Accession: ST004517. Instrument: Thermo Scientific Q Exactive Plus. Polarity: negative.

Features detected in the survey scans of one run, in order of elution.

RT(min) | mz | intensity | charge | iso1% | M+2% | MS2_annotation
7.10 | 121.0659 | 2.7e6 | 1 | 8 | - |
7.10 | 331.1190 | 1.9e6 | 1 | 18 | 2 |
7.10 | 119.0503 | 1.3e6 | 1 | 10 | - |
7.12 | 559.2975 | 1.1e6 | 1 | 27 | 7 |
7.29 | 193.0508 | 2.9e6 | 1 | 11 | 1 |
7.32 | 305.1511 | 1.5e6 | 1 | 17 | 2 |
7.41 | 385.0932 | 4.0e6 | 1 | 21 | 3 |
7.48 | 204.0669 | 1.9e6 | 1 | 12 | - |
7.56 | 305.1511 | 2.4e6 | 1 | 17 | 2 | C16H21N2O4-
7.59 | 323.1616 | 2.1e6 | 1 | 17 | 2 |
7.64 | 385.0933 | 2.4e6 | 1 | 23 | 3 |
7.64 | 186.1138 | 1.0e6 | 1 | 9 | - |
7.72 | 455.1688 | 1.3e6 | 1 | 22 | 4 |
7.73 | 309.1248 | 2.3e6 | 1 | 21 | - |
7.73 | 203.0828 | 2.2e6 | 1 | 11 | - |
7.73 | 355.1303 | 1.2e6 | 1 | 21 | 3 | C19H19N2O5-
7.82 | 335.1618 | 1.4e6 | 1 | 18 | 2 |
7.82 | 144.0457 | 9.9e5 | - | - | - |
7.83 | 403.1039 | 1.2e6 | 1 | 22 | 4 |
7.84 | 422.1760 | 2.0e6 | 1 | 21 | 4 | C20H28N3O5S-
7.88 | 144.0456 | 3.6e6 | - | - | - |
7.95 | 487.2374 | 1.7e7 | 1 | 28 | 3 |
7.95 | 144.0455 | 1.3e7 | 1 | 10 | - |
7.95 | 811.4785 | 1.3e6 | 1 | 39 | 12 |
7.96 | 422.1758 | 1.6e6 | 1 | 20 | 4 |
8.04 | 283.0678 | 1.6e6 | 1 | 7 | 6 |
8.09 | 855.5309 | 9.6e5 | 1 | 41 | 12 |
8.18 | 457.2096 | 1.7e6 | 1 | 25 | 4 |
8.18 | 373.0932 | 1.6e6 | 1 | 21 | 3 |
8.18 | 385.0932 | 1.3e6 | 1 | 24 | 4 | C20H17O8-
8.23 | 187.0977 | 6.4e6 | 1 | 9 | 1 |
8.25 | 899.5597 | 1.0e6 | 1 | 42 | 13 |
8.26 | 335.1617 | 1.5e6 | 1 | 18 | 2 | C17H23N2O5-
8.34 | 245.1398 | 1.4e6 | 1 | 12 | - |
8.37 | 633.2935 | 9.8e5 | 1 | 37 | 9 |
8.67 | 389.1245 | 1.2e7 | 1 | 22 | 3 |
8.70 | 461.1722 | 1.9e6 | 1 | 28 | 4 |
8.70 | 413.2006 | 1.3e6 | 1 | 25 | 4 |
8.73 | 199.0978 | 1.3e6 | 1 | 10 | - |
8.76 | 317.1507 | 1.3e7 | 1 | 18 | 2 |
